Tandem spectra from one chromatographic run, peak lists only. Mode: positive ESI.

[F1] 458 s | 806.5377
# > 30 %
783.5405 783.8759 784.2096 802.8888 803.2229 803.5573 803.8910
# 10–30 %
784.5453 804.2281
# ≤ 10 %
764.5320 765.2642 782.8720 783.2061 784.8788 790.5329 790.7824 791.0309 791.2789

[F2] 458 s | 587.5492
# > 30 %
587.5478
# 10–30 %
519.2606
# ≤ 10 %
104.9558 172.9518 175.0104 176.0396 184.8630 186.9701 254.9649 268.9818 284.8022 520.2571 585.5345

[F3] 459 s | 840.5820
# > 30 %
783.5413 783.8753 784.2096 784.5436
# 10–30 %
784.8774 826.0753 840.5853
# ≤ 10 %
782.8737 783.2042 791.5361 801.7910 825.5719 825.8177 826.3195 837.0810 838.3140 838.5662 838.8127

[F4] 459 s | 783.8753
# > 30 %
783.8760
# ≤ 10 %
389.2431 409.2589 438.2794 496.3246 743.7520 764.1942 764.5249 764.8618 765.0143 765.2012 765.2642 765.5195 765.7674 780.0284 780.2773 780.5272 780.7822

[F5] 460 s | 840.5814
# > 30 %
783.5415 783.8749 784.2093 784.5441
# 10–30 %
784.8743 825.8234 826.0752 840.5790
# ≤ 10 %
782.8680 783.1975 785.2098 791.5417 825.5702 826.3367 826.5739 838.3143 838.5646 838.8145

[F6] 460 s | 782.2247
# > 30 %
764.1943 764.5257 764.8583 779.5287 779.7780 780.0272 780.2772 780.5272
# 10–30 %
409.2599 438.2811 447.2890 467.3028 496.3220 743.5054 765.2702 765.5185 778.8613 779.2766

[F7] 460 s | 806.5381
# > 30 %
783.5402 783.8754 784.2106 802.8900 803.2214 803.5563 803.8930
# 10–30 %
784.5430 804.2269
# ≤ 10 %
764.5308 765.2610 765.5140 783.2043 784.8734 790.5306 790.7869 791.0364 804.5645

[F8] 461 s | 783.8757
# > 30 %
783.8759
# ≤ 10 %
409.2575 438.2822 467.3036 496.3273 525.8517 739.5001 764.1937 764.5261 764.8621 765.1918 765.2635 765.5202 765.7650 780.0262 780.2757 780.5268 780.7795

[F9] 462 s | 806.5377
# > 30 %
783.5392 783.8734 784.2095 802.8874 803.2224 803.5556 803.8923
# 10–30 %
784.5441 804.2256
# ≤ 10 %
765.2643 765.7632 782.8698 783.2079 784.8761 790.7823 791.0292 802.5417 804.5581

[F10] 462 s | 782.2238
# > 30 %
764.1917 764.5275 779.5273 779.7758 780.0254 780.2758 780.5247
# 10–30 %
389.2403 438.2831 467.3058 743.0004 743.2543 743.4983 764.8643 765.1949 765.2625 779.2040 779.2831

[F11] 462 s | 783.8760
# > 30 %
783.8758
# ≤ 10 %
186.1000 389.2423 438.2800 447.2877 525.3494 743.0022 743.2611 743.5031 764.1942 764.5291 764.8616 765.2675 765.5237 780.0255 780.2751 780.5291 780.7760

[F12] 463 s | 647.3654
# > 30 %
647.3642
# ≤ 10 %
104.9561 172.9515 176.0398 184.8645 186.9706 196.9730 228.9631 254.9682 266.8751 268.9787 315.1734 348.8859 380.1972 608.4274

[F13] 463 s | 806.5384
# > 30 %
783.5403 783.8763 784.2097 802.8868 803.2239 803.5568 803.8903
# 10–30 %
784.5450 804.2261
# ≤ 10 %
765.2626 765.5131 783.2012 784.8792 790.5286 790.7838 791.0358 802.5541 804.5605

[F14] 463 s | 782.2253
# > 30 %
779.5291 779.7750 780.0250 780.2754 780.5272
# 10–30 %
186.0992 409.2621 438.2807 467.3029 496.3314 739.5096 743.2531 764.1942 764.5308 764.8578 765.0180 765.5221 778.7490

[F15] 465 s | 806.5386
# > 30 %
783.5397 783.8761 784.2092 802.8873 803.2221 803.5571 803.8925
# 10–30 %
784.5418 804.2230
# ≤ 10 %
765.2623 765.5163 783.2043 784.8792 785.2088 790.7824 791.5307 802.5482 804.5556

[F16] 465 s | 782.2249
# > 30 %
764.5237 779.5233 779.7749 780.0275 780.2751 780.5266
# 10–30 %
117.0567 380.2343 438.2789 447.2857 467.2996 496.3278 525.3419 719.8347 743.2451 743.5024 764.1945 778.5326

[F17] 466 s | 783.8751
# > 30 %
783.8740
# ≤ 10 %
186.0982 380.2380 389.2412 409.2548 438.2773 467.3015 496.3217 743.5004 764.1951 764.5267 764.8619 765.5185 780.0266 780.2786 780.5256 780.7752 781.5169

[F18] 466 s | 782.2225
# > 30 %
779.5227 779.7741 780.0240 780.2735 780.5285
# 10–30 %
117.0556 409.2549 438.2828 447.2871 467.2978 525.3507 743.2554 743.5034 764.1902 764.5189 764.8671 765.5121 779.2870

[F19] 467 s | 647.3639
# > 30 %
647.3636
# 10–30 %
608.4219
# ≤ 10 %
104.9559 172.9500 176.0408 184.8649 185.8662 186.9682 228.9643 266.8763 268.9803 585.5255 609.4261 645.4939 645.5631

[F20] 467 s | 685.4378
# > 30 %
685.4371
# ≤ 10 %
186.9697 228.9649 266.8751 268.9790 519.2574 520.2630 647.3635 648.3644

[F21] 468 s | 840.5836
# > 30 %
783.5408 783.8755 784.2098 784.5436
# 10–30 %
784.8781 825.8201 826.0734 840.5845
# ≤ 10 %
783.2020 785.2162 817.8985 825.5708 826.3209 826.5800 836.8241 837.0834 837.2405 837.5852

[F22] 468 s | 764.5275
# > 30 %
685.4362 764.5276
# 10–30 %
519.2590 686.4397 761.4282
# ≤ 10 %
104.9553 186.9686 268.9829 438.2859 719.4902 719.8281 725.2343 743.4990 743.9916 761.2729 761.7679 762.0140 762.4413

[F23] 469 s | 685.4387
# > 30 %
685.4377
# ≤ 10 %
104.9562 176.0400 184.8636 186.9700 254.9620 268.9800 519.2601 520.2629 647.3655

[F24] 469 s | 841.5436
# > 30 %
783.5418 783.8765 784.2098 784.5452
# 10–30 %
784.8813 825.8228
# ≤ 10 %
783.2032 785.2155 805.0388 817.5649 817.8961 818.2349 825.5756 826.0724 826.3258 826.5664 827.3018 839.5352

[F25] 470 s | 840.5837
# > 30 %
783.5416 783.8763 784.2109 784.5440
# 10–30 %
784.8777 825.8206 840.5835
# ≤ 10 %
785.2195 791.2012 816.2999 825.5706 826.0704 826.3232 836.8350 837.0861 837.2407 837.3349 837.5779

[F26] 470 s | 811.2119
# > 30 %
783.5413 783.8752 784.2110 784.5446
# 10–30 %
784.8771 785.2151 791.0358
# ≤ 10 %
765.5084 769.2683 790.7892 791.2827 793.2036 807.5504 807.8821 808.5487 808.8014 809.0533 809.3034

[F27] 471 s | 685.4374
# > 30 %
685.4376
# ≤ 10 %
176.0412 186.9709 519.2596 520.2624 608.4136 647.3713

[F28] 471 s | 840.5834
# > 30 %
783.5419 783.8759 784.2091 784.5440
# 10–30 %
784.8826 840.5836
# ≤ 10 %
785.2064 816.8034 825.5711 825.8210 826.0734 826.3251 826.5746 836.8310 837.0828 837.2437 837.3312 837.5775

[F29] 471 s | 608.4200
# > 30 %
608.4197
# 10–30 %
104.9563
# ≤ 10 %
172.9533 176.0392 184.8618 186.9705 228.9642 254.9657 268.9825 282.2629 301.1999

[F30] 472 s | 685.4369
# > 30 %
685.4366
# ≤ 10 %
104.9569 184.8647 186.9724 254.9620 268.9803 519.2587 520.2639 608.4243 683.4274

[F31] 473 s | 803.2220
# > 30 %
783.5399 783.8740 803.2220
# 10–30 %
784.2038 784.5418
# ≤ 10 %
409.2587 438.2856 525.3481 757.5091 758.0137 779.7773 780.0274 784.8760 785.2141 790.7803 799.2200 801.0442 801.5398

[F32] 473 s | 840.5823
# > 30 %
783.5391 783.8748 784.2077 784.5419
# 10–30 %
784.8765 825.8202 840.5820
# ≤ 10 %
785.2120 817.9003 825.5674 826.0710 826.3214 826.5682 836.8264 837.0777 837.2538 837.3295 837.5801

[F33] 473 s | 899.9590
# > 30 %
783.5396 783.8740 899.9577
# 10–30 %
784.2096 784.5402 852.8263 853.3273
# ≤ 10 %
803.2209 840.3224 840.5841 847.5807 852.5797 853.0745 854.8384 855.0887 856.3335 880.6111 895.9404

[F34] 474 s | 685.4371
# > 30 %
685.4363
# ≤ 10 %
104.9555 184.8674 186.9704 196.9683 268.9806 519.2599 520.2616 608.4180 647.3694

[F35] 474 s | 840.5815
# > 30 %
783.5388 783.8740 784.2078 784.5450
# 10–30 %
784.8756 825.8208 826.0673 840.5828
# ≤ 10 %
785.2108 817.8930 825.5602 826.3204 826.5746 836.8268 837.0746 837.2452 837.3275 837.5767

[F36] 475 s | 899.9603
# > 30 %
899.9601
# 10–30 %
783.5357 783.8741 784.2087 852.8293 853.0693
# ≤ 10 %
784.5366 803.2230 816.5441 840.3318 840.5810 847.2469 853.3282 853.5846 854.5845 855.0941 881.2758 896.6115

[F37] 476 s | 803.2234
# > 30 %
783.5392 783.8740 803.2228
# 10–30 %
784.2109
# ≤ 10 %
447.2901 467.3035 754.5055 779.5267 779.7802 780.0327 780.2792 784.5447 784.8812 785.2162 785.5546 790.7823 799.5516 801.5386

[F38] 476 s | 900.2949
# > 30 %
900.2947
# 10–30 %
783.5410 783.8768 784.2109 847.2503 853.3273
# ≤ 10 %
784.5490 803.2232 803.5532 816.5560 825.8267 826.0657 853.0763 854.8430 855.0905 855.3436 880.9454 898.6294

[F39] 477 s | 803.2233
# > 30 %
783.5408 783.8755 803.2229
# 10–30 %
784.2096 784.5473
# ≤ 10 %
380.2326 409.2535 447.2880 757.5198 768.7667 779.5265 779.7807 780.0193 784.8787 785.2231 799.5515 801.2966 801.5424

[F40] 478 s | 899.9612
# > 30 %
899.9601
# 10–30 %
783.5411 783.8763 784.2119 784.5458 852.8329 855.0939
# ≤ 10 %
826.0739 840.3322 853.0690 853.5716 854.8381 855.3435 856.3296 856.5865 895.9509 896.2836 896.6112

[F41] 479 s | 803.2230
# > 30 %
783.5389 783.8732 803.2227
# 10–30 %
784.2099 784.5449
# ≤ 10 %
525.3452 554.3716 757.7694 779.5323 779.7738 780.0320 780.2779 784.8811 785.2114 799.5508 801.0389 801.2922 801.5432

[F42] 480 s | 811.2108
# > 30 %
783.5390 783.8751 784.2100 784.5447 784.8774
# 10–30 %
768.5192 769.0187 785.2163 791.2843 808.5470
# ≤ 10 %
268.9813 768.7694 769.2683 785.5452 791.0370 808.7991 809.0480 809.2985

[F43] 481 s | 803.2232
# > 30 %
803.2227
# 10–30 %
783.5399 783.8757 784.2092 784.5427
# ≤ 10 %
117.0551 409.2571 409.7564 467.3027 496.3274 554.3676 758.0129 779.5280 779.7766 780.0269 784.8773 799.5400 801.5329

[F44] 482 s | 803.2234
# > 30 %
803.2231
# 10–30 %
783.5404 783.8758 784.2114
# ≤ 10 %
389.2441 409.2572 438.2807 447.2847 496.3319 525.3525 758.0193 758.5226 779.5241 779.7739 784.5428 784.8766 785.2043 787.0419

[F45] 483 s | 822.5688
# > 30 %
802.8894 803.2257 803.5568 822.5705
# 10–30 %
158.1274 685.4402 779.5228 779.7779 780.0255 780.2759 802.5543 803.8942 804.2286 805.2939 805.5411 818.5637 819.8029 820.0544

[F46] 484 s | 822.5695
# > 30 %
802.8879 803.2209 803.5593 822.5710
# 10–30 %
779.5212 779.7792 780.0251 783.8714 803.8937 819.5558 819.8008 820.3040
# ≤ 10 %
780.2767 802.5539 804.2221 805.2974 818.5636 818.8995

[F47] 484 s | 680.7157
# > 30 %
680.7176
# 10–30 %
186.9705 254.9657 268.9810 519.2598 677.4529 677.7059
# ≤ 10 %
104.9558 228.9600 235.9693 495.2621 520.2521 551.3293 607.3941 663.4570 664.4582 677.9584 678.4427

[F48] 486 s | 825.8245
# > 30 %
802.8888 803.2246 803.5596 822.2372 822.5721 822.9072 823.2409 825.8262
# 10–30 %
783.5409 802.5532 803.8915 821.9001 823.5765
# ≤ 10 %
779.7776 783.8806 802.2191 804.2272 805.5389

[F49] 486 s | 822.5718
# > 30 %
802.8913 803.2245 803.5574 822.5706
# 10–30 %
779.7775 780.0302 803.8964 805.0403 805.3006 805.5420 818.9062 819.8106 820.0597
# ≤ 10 %
780.2838 783.5389 802.5522 819.5623 820.3145

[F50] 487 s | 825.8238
# > 30 %
802.8884 803.2225 803.5588 822.2379 822.5704 822.9061 823.2368 825.8239
# 10–30 %
783.5351 802.5491 803.8919 804.2281 823.5676
# ≤ 10 %
779.5250 779.7706 780.0256 802.2185 821.8984

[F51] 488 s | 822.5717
# > 30 %
802.8862 803.2235 803.5571 822.5712
# 10–30 %
779.7780 780.0253 803.8952 805.2961 819.5549 819.8047 820.0598
# ≤ 10 %
779.5219 780.5329 802.5456 804.2285 805.5444 820.3094 820.5527

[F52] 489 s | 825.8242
# > 30 %
802.8883 803.2224 803.5562 822.2352 822.5702 822.9041 823.2387 825.8231
# 10–30 %
803.8932 823.5740
# ≤ 10 %
779.7787 783.5395 783.8732 802.5493 804.2263 805.5449 821.9002 823.9045

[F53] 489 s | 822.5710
# > 30 %
802.8877 803.2238 803.5587 822.5709
# 10–30 %
803.8907 820.0526
# ≤ 10 %
779.7820 780.0294 783.5330 802.5482 804.2278 805.2853 805.5462 818.5653 818.8987 819.5576 819.8005 820.3038

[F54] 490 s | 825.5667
# > 30 %
802.8882 803.2239 803.5576 822.2342 822.5721 822.9078 823.2416 825.5733
# 10–30 %
803.8928 821.8962 823.5735
# ≤ 10 %
783.5341 802.5545 804.2266 805.2943 805.5477 821.5629 823.3079

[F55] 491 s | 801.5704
# > 30 %
783.5386 783.8752 784.2097
# 10–30 %
186.0987 380.2383 409.2578 447.2846 467.2997 525.3461 612.4131 780.0238 795.5541 798.0452 798.2178 798.2954 798.5430 798.9036 799.5315

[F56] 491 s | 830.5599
# > 30 %
685.4393 802.8896 803.2260 803.5556 803.8940 804.2230 826.8223
# 10–30 %
686.4440 783.5370 783.8748 784.2065 784.5451 804.5625 826.5738 827.0767 827.2370 827.5596 830.5531

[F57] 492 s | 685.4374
# > 30 %
685.4371
# ≤ 10 %
519.2577

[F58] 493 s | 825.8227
# > 30 %
802.8896 803.2233 803.5579 822.2331 822.5699 822.9041 823.2380 825.8239
# 10–30 %
803.8914 823.5662
# ≤ 10 %
686.4392 802.5507 804.2258 805.2941 805.5458 805.7908 821.8987 823.9069

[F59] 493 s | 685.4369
# > 30 %
685.4365

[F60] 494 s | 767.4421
# > 30 %
685.4370 686.4399
# 10–30 %
687.4438
# ≤ 10 %
102.0905 104.9564 688.4512 703.4418 704.4530 747.5016 764.5203 764.7631 765.0176 765.2684

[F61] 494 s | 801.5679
# > 30 %
186.0976 438.2795 467.3061 496.3248 554.3672 757.5208 783.5404 783.8759 784.2083 786.5336 798.0425 798.2946 798.5464
# 10–30 %
757.7675 758.0150 768.7768 780.0194 799.2733

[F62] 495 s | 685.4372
# > 30 %
685.4367

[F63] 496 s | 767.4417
# > 30 %
685.4368 686.4396
# 10–30 %
687.4429
# ≤ 10 %
101.0332 102.0913 104.9562 688.4555 703.4422 764.5248 764.7651 765.0189 765.2675

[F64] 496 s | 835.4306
# > 30 %
685.4355 686.4397
# 10–30 %
687.4411
# ≤ 10 %
783.5376 783.8737 784.2139 794.0379 794.2855 794.7850 803.2211 803.5547 804.2181 831.5613 831.9034 832.2319 832.5727 832.9107 833.2428

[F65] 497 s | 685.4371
# > 30 %
685.4365

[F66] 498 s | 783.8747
# > 30 %
783.8744
# ≤ 10 %
116.1097 124.0538 496.3298 554.3640 663.4558 664.4446 742.7548 743.2461 743.5034 768.7665 769.0073 769.2736 780.0258 780.2794 780.5309 780.7680 781.0298

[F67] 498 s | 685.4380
# > 30 %
685.4373

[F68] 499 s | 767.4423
# > 30 %
685.4373 686.4402
# 10–30 %
687.4431
# ≤ 10 %
101.0337 102.0913 103.0949 688.4471 703.4542 704.4414 764.5189 764.7638 765.0233

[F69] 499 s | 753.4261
# > 30 %
685.4379 686.4422
# 10–30 %
687.4437
# ≤ 10 %
88.0725 688.4556 703.4453 749.8505 750.1858 750.5134

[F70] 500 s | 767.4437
# > 30 %
685.4380 686.4412
# 10–30 %
687.4465
# ≤ 10 %
102.0916 103.0938 104.9568 688.4460

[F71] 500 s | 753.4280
# > 30 %
685.4374 686.4407
# 10–30 %
687.4459
# ≤ 10 %
88.0732 688.4570 703.4490 726.4741 749.8541 750.1845 750.5189 751.0104

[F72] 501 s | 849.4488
# > 30 %
685.4381 686.4412
# 10–30 %
687.4442
# ≤ 10 %
104.9566 186.9715 802.8926 803.2275 803.5575 803.8892 805.5436 822.2350 822.5740 822.9066 823.2416 825.5717 825.8234 826.0673 826.3243

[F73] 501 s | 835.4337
# > 30 %
685.4382 686.4412
# 10–30 %
687.4438
# ≤ 10 %
173.0525 175.0083 688.4519 783.8682 794.2871 794.5390 794.7933 803.2266 803.5575 803.8925 804.2245 831.5665 831.9039 832.2388 832.5693

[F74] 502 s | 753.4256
# > 30 %
685.4374 686.4402
# 10–30 %
687.4438
# ≤ 10 %
88.0725 688.4478 750.1819

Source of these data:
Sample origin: Paenibacillus
MS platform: impact HD
Material: bacterial culture extract
Time: 96 h
Medium: Nutrient Broth
Dataset: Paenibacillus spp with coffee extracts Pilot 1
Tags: Paenibacillus, Coffee
